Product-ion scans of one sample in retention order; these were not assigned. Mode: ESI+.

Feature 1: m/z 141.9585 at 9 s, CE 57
60.6356 = 98; 65.2779 = 82; 67.9519 = 83; 89.6532 = 97; 118.4760 = 94; 137.9444 = 100; 138.6810 = 91

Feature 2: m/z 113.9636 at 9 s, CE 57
52.8843 = 90; 66.8105 = 94; 68.7494 = 97; 83.0442 = 100; 91.2113 = 80

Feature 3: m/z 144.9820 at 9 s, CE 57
51.4057 = 88; 56.5110 = 84; 58.4525 = 91; 60.2738 = 83; 79.3915 = 84; 92.3442 = 100

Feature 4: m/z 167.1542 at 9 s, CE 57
51.2238 = 92; 55.7474 = 95; 92.6147 = 96; 121.1459 = 88; 127.0297 = 100

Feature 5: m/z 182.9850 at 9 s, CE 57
56.1398 = 85; 61.7340 = 91; 66.6885 = 100; 137.5219 = 100; 174.0881 = 95

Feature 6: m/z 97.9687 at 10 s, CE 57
56.8572 = 100; 57.1635 = 90

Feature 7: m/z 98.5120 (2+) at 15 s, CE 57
59.6329 = 100; 68.4337 = 98; 77.4401 = 93; 184.9144 = 87

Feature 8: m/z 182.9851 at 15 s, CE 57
53.7850 = 95; 54.3205 = 90; 82.0777 = 98; 131.5565 = 95; 156.4887 = 100

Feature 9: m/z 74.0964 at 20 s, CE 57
50.5310 = 100

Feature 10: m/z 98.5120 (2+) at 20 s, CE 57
52.9629 = 79; 55.0405 = 76; 59.7885 = 85; 68.4179 = 100; 71.7313 = 96; 80.7416 = 72; 96.9640 = 75; 134.1913 = 74; 154.6856 = 92; 173.8346 = 86

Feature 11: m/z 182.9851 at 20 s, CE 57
50.5145 = 100; 118.4356 = 92; 121.6806 = 99

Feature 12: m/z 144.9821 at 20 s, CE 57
59.0868 = 79; 93.5783 = 100; 99.2141 = 83; 108.3607 = 89; 114.6688 = 90; 115.7902 = 86; 117.2623 = 91

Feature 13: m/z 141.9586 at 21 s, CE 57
64.2321 = 92; 71.0952 = 90; 75.5140 = 100; 104.9083 = 85; 140.0938 = 95

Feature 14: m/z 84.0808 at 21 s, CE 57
76.9775 = 100; 80.2832 = 97

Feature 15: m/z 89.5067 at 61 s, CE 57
55.9346 = 12; 72.9371 = 69; 74.9976 = 5; 77.9987 = 19; 87.0040 = 100

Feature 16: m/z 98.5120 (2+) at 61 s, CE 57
55.9345 = 10; 56.9424 = 44; 57.9350 = 31; 71.9291 = 9; 72.9371 = 46; 77.9989 = 15; 87.0041 = 100; 90.9476 = 21; 96.0092 = 11; 111.5850 = 8;
113.9637 = 58; 131.9743 = 19

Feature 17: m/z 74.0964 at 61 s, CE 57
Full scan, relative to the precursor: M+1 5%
74.0964 = 100

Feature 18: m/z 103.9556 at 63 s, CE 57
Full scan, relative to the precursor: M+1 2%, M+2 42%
62.9292 = 100

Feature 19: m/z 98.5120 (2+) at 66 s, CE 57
55.9347 = 23; 56.9424 = 100; 57.9350 = 14; 60.4739 = 5; 72.9372 = 65; 77.9987 = 11; 82.3114 = 6; 87.0040 = 54; 90.9478 = 18; 113.9637 = 46;
131.9743 = 11; 134.7374 = 5; 153.8748 = 6; 163.6823 = 5; 185.6019 = 5; 190.3527 = 5

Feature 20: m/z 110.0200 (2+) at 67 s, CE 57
55.1694 = 4; 71.3080 = 5; 72.9373 = 9; 74.4550 = 4; 77.9987 = 22; 79.4873 = 5; 87.0041 = 100; 90.9475 = 10; 96.0090 = 10; 113.9636 = 47;
131.9742 = 17; 182.4042 = 5; 208.1842 = 5; 218.5840 = 10

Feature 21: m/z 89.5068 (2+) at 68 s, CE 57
55.9346 = 9; 72.9371 = 52; 75.4961 = 8; 77.9988 = 11; 87.0041 = 66; 96.0094 = 7; 98.5122 = 4; 99.9481 = 9; 108.9584 = 15; 113.9637 = 100;
131.9742 = 32

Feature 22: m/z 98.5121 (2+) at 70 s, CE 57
55.9346 = 15; 56.5685 = 4; 56.9424 = 100; 57.9351 = 7; 72.9371 = 70; 77.8001 = 4; 77.9987 = 9; 87.0042 = 46; 90.9477 = 14; 96.0096 = 6;
113.9636 = 34; 131.9737 = 10

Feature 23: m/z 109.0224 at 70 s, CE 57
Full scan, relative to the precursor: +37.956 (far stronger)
67.0544 = 53; 70.9422 = 19; 81.0700 = 17; 86.0063 = 100

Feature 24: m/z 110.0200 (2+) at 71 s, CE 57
52.8910 = 4; 72.9371 = 13; 77.9988 = 18; 87.0041 = 100; 90.9476 = 6; 96.0093 = 7; 98.5120 = 6; 104.3513 = 5; 113.9639 = 49; 118.1482 = 5;
131.9744 = 18; 142.5947 = 5; 190.2576 = 5

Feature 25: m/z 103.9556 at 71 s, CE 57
62.9292 = 100

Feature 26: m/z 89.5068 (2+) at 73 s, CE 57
55.9346 = 8; 72.9371 = 39; 75.4961 = 7; 77.9988 = 13; 87.0041 = 85; 96.0094 = 11; 98.5120 = 6; 99.9480 = 7; 108.9582 = 15; 113.9637 = 100;
131.9742 = 39

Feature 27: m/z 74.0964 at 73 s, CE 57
57.0701 = 2; 74.0965 = 100

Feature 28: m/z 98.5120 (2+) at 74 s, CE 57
55.9346 = 20; 56.9424 = 100; 57.9350 = 13; 58.2211 = 6; 66.8992 = 5; 68.7459 = 6; 72.9371 = 68; 77.9987 = 9; 87.0041 = 47; 90.9476 = 21;
96.0090 = 7; 104.8982 = 6; 113.9638 = 37; 131.9739 = 12; 148.9734 = 6

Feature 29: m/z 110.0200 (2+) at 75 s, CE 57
50.4854 = 4; 69.4568 = 4; 72.9373 = 10; 77.9988 = 18; 87.0041 = 100; 90.9477 = 10; 92.6463 = 4; 96.0093 = 7; 98.5121 = 5; 99.3100 = 5;
113.9637 = 46; 131.9744 = 14

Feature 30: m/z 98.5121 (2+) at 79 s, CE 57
52.7007 = 4; 55.9347 = 15; 56.9424 = 100; 57.9350 = 9; 72.9371 = 67; 73.9377 = 9; 84.5008 = 5; 87.0040 = 53; 90.9476 = 19; 96.0094 = 5;
96.9150 = 6; 101.6453 = 5; 108.9582 = 7; 113.9637 = 39; 131.9746 = 13; 139.1911 = 4

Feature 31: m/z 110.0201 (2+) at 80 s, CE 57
57.2145 = 6; 63.9658 = 6; 64.3543 = 7; 72.9370 = 19; 77.9987 = 21; 78.9382 = 6; 81.4220 = 7; 87.0041 = 100; 90.9476 = 14; 96.0091 = 12;
113.9639 = 61; 114.0975 = 6; 131.9741 = 16; 191.3960 = 6; 194.9381 = 6; 209.1343 = 7

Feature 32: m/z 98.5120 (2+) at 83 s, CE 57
50.5847 = 9; 55.9347 = 22; 56.9425 = 100; 57.9429 = 11; 65.9476 = 10; 72.9371 = 74; 74.1330 = 8; 77.9989 = 21; 85.4115 = 9; 87.0040 = 80;
90.9474 = 22; 96.0091 = 15; 113.9635 = 60; 131.9739 = 22; 136.7325 = 8

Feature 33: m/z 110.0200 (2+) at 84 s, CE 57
72.9374 = 12; 77.9990 = 12; 87.0041 = 100; 90.9477 = 6; 96.0095 = 10; 98.5123 = 8; 113.9636 = 45; 113.9944 = 5; 131.9743 = 14; 193.7299 = 5

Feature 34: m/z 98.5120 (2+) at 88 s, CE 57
53.4161 = 4; 55.9346 = 24; 56.2437 = 4; 56.2487 = 4; 56.9424 = 100; 57.9349 = 7; 72.9371 = 82; 73.9376 = 5; 77.9989 = 5; 87.0040 = 42;
87.4191 = 4; 90.9478 = 26; 107.0750 = 4; 113.9637 = 32; 131.9743 = 14; 161.3111 = 4; 164.1537 = 5

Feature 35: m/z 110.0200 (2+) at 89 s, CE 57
68.9093 = 4; 69.1609 = 5; 72.9371 = 14; 77.9988 = 15; 78.3401 = 5; 81.1490 = 5; 87.0041 = 100; 90.9479 = 7; 96.0092 = 7; 113.9637 = 54;
131.9744 = 14; 159.4306 = 5

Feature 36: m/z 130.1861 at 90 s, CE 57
57.0701 = 100; 74.0964 = 84

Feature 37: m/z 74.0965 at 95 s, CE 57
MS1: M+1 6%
57.0701 = 5; 74.0965 = 100

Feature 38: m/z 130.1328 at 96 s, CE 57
57.0701 = 100; 74.0965 = 84

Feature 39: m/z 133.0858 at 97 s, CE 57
68.9352 = 44; 90.9035 = 100; 91.9041 = 100

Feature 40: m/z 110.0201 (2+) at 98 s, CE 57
72.9371 = 10; 77.9987 = 20; 83.0819 = 4; 87.0041 = 100; 90.9477 = 8; 91.5292 = 4; 96.0091 = 6; 98.5116 = 12; 113.9637 = 42; 124.0854 = 4;
127.1773 = 5; 131.9739 = 17; 135.4192 = 6; 145.6571 = 5; 188.2141 = 4

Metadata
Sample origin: Homo sapiens; Rickettsia parkeri
Acquired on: Thermo Q Exactive HF hybrid Orbitrap
Run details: strain: A549; treatment: Rickettsia parkeri infection; material: A549 cells; time: 4 days; genotype: Rickettsia parkeri & human
Study: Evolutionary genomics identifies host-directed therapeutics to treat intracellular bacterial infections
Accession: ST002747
